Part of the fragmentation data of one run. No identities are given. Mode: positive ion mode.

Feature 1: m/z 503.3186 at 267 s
80.0502 = 7, 114.0839 = 6, 117.0886 = 9, 129.0792 = 6, 146.9598 = 6, 155.9277 = 6, 172.1203 = 8, 179.0539 = 10, 207.1043 = 6, 209.1499 = 6, 239.1161 = 7, 251.1767 = 11, 255.2438 = 6, 285.1791 = 6, 291.1428 = 6, 416.6771 = 7, 455.2575 = 6, 466.9129 = 7, 486.3514 = 8, 491.2260 = 6, 501.3258 = 10, 503.3143 = 100

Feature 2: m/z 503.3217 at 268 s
89.0588 = 7, 107.0859 = 5, 121.0992 = 5, 133.0845 = 10, 135.0788 = 6, 137.1376 = 6, 177.1131 = 10, 195.1387 = 5, 229.1151 = 7, 243.2904 = 6, 244.0134 = 4, 251.1017 = 5, 252.1443 = 4, 260.1312 = 5, 368.1610 = 5, 377.2655 = 5, 442.2858 = 5, 495.2379 = 6, 500.3019 = 5, 501.1468 = 5, 501.2993 = 8, 503.3157 = 100

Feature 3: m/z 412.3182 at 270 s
117.0533 = 5, 149.1283 = 5, 151.0695 = 4, 157.0982 = 4, 164.1038 = 4, 171.0804 = 7, 171.1119 = 5, 183.1581 = 5, 223.1473 = 5, 239.0469 = 5, 268.1840 = 6, 270.0876 = 6, 270.1187 = 4, 320.2617 = 6, 338.1491 = 7, 357.9964 = 6, 378.7367 = 5, 392.1931 = 4, 410.2629 = 7, 410.3025 = 32, 410.7860 = 4, 412.3213 = 100

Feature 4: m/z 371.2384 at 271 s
118.9185 = 5, 123.0636 = 7, 125.0956 = 6, 126.0923 = 9, 136.9745 = 7, 147.1176 = 7, 153.0379 = 5, 162.0392 = 6, 181.1469 = 5, 182.0995 = 4, 213.0910 = 5, 226.0428 = 7, 271.1186 = 5, 301.2121 = 5, 338.9962 = 8, 339.2003 = 5, 356.2328 = 8, 369.2206 = 9, 371.2393 = 100

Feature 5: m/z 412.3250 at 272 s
110.0618 = 5, 130.0772 = 8, 227.1648 = 5, 234.9714 = 5, 259.1937 = 6, 269.1208 = 6, 271.2045 = 8, 279.1263 = 5, 315.1565 = 7, 329.2572 = 5, 349.2496 = 6, 360.2208 = 5, 365.1414 = 5, 367.3458 = 5, 369.1830 = 5, 380.0567 = 7, 392.2906 = 5, 393.7006 = 5, 394.2953 = 5, 395.7442 = 5, 410.3036 = 18, 412.3219 = 100

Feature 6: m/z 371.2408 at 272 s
131.0529 = 13, 136.0872 = 13, 159.1147 = 11, 165.1147 = 10, 171.0718 = 8, 181.0792 = 8, 194.1037 = 11, 221.1536 = 8, 249.1850 = 9, 261.1880 = 9, 276.7115 = 11, 298.2117 = 9, 313.1747 = 8, 315.1815 = 10, 318.2178 = 9, 329.1909 = 10, 335.2706 = 8, 351.1831 = 8, 355.2622 = 10, 355.9599 = 10, 369.2241 = 9, 371.2396 = 100

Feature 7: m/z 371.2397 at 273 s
119.0840 = 5, 124.1182 = 8, 126.0906 = 5, 171.0772 = 5, 177.0357 = 4, 195.0986 = 5, 217.1483 = 6, 218.9962 = 5, 232.1749 = 6, 242.1948 = 5, 243.9339 = 5, 275.9381 = 6, 297.2273 = 6, 315.1913 = 5, 327.2254 = 5, 334.2746 = 6, 355.2699 = 5, 356.9961 = 5, 360.0024 = 5, 369.0245 = 9, 369.2208 = 7, 371.2382 = 100

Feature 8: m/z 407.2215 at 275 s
99.0783 = 52, 133.0578 = 48, 162.0917 = 50, 173.0990 = 54, 185.0820 = 46, 201.0945 = 52, 203.1456 = 50, 214.1218 = 100, 223.1691 = 46, 225.1278 = 46, 257.0256 = 43, 261.1139 = 50, 285.7531 = 50, 319.2226 = 45, 327.2281 = 48, 342.6556 = 61, 360.9947 = 43, 364.1891 = 63, 389.1104 = 55, 393.2664 = 48, 396.6736 = 45, 405.2109 = 54

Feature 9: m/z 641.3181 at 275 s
229.1360 = 4, 241.1337 = 3, 255.1487 = 3, 257.1252 = 4, 273.1600 = 4, 288.1485 = 3, 301.1560 = 30, 302.1603 = 9, 303.1311 = 6, 304.1392 = 4, 328.1397 = 5, 329.1499 = 6, 330.1516 = 3, 429.1647 = 20, 430.1660 = 7, 431.1790 = 8, 432.1951 = 3, 516.2352 = 78, 517.2366 = 24, 518.2380 = 6, 639.3027 = 3, 641.3195 = 100

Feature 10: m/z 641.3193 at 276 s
269.1264 = 4, 273.1607 = 4, 285.1775 = 4, 300.1581 = 5, 301.1562 = 30, 302.1572 = 5, 303.1337 = 4, 321.1766 = 4, 328.1413 = 6, 329.1470 = 7, 355.1587 = 6, 401.1665 = 4, 429.1624 = 19, 430.1677 = 7, 431.1839 = 14, 432.1753 = 4, 516.2335 = 80, 517.2349 = 27, 518.2359 = 7, 624.2874 = 4, 638.2786 = 4, 641.3152 = 100

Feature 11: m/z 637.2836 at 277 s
80.0553 = 12, 133.0838 = 11, 179.1132 = 12, 202.0862 = 10, 216.0648 = 9, 217.1607 = 11, 273.1596 = 18, 285.8604 = 12, 287.1380 = 9, 301.1546 = 100, 303.1352 = 13, 328.1429 = 26, 329.1465 = 28, 371.1613 = 13, 380.1909 = 9, 402.1844 = 9, 413.1706 = 11, 429.1666 = 46, 431.1899 = 20, 516.2395 = 88, 634.4192 = 9, 637.2796 = 26

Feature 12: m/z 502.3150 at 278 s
122.0903 = 7, 137.0591 = 7, 161.1342 = 21, 164.1088 = 8, 192.1040 = 11, 271.1538 = 8, 271.2045 = 72, 272.2113 = 8, 275.1727 = 11, 305.2021 = 8, 342.6671 = 8, 351.1903 = 7, 376.6591 = 7, 381.2784 = 12, 424.2950 = 9, 425.2920 = 9, 433.1665 = 8, 442.2942 = 70, 443.2996 = 14, 484.3131 = 14, 495.7248 = 8, 502.3176 = 100

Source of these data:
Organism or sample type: Homo sapiens
Mass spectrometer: maXis impact HD
Preparation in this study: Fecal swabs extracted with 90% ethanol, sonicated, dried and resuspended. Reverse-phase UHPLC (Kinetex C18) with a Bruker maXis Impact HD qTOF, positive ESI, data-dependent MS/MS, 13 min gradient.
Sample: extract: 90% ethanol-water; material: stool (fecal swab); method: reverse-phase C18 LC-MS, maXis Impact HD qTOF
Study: American Gut Phase 1 - Metabolomics
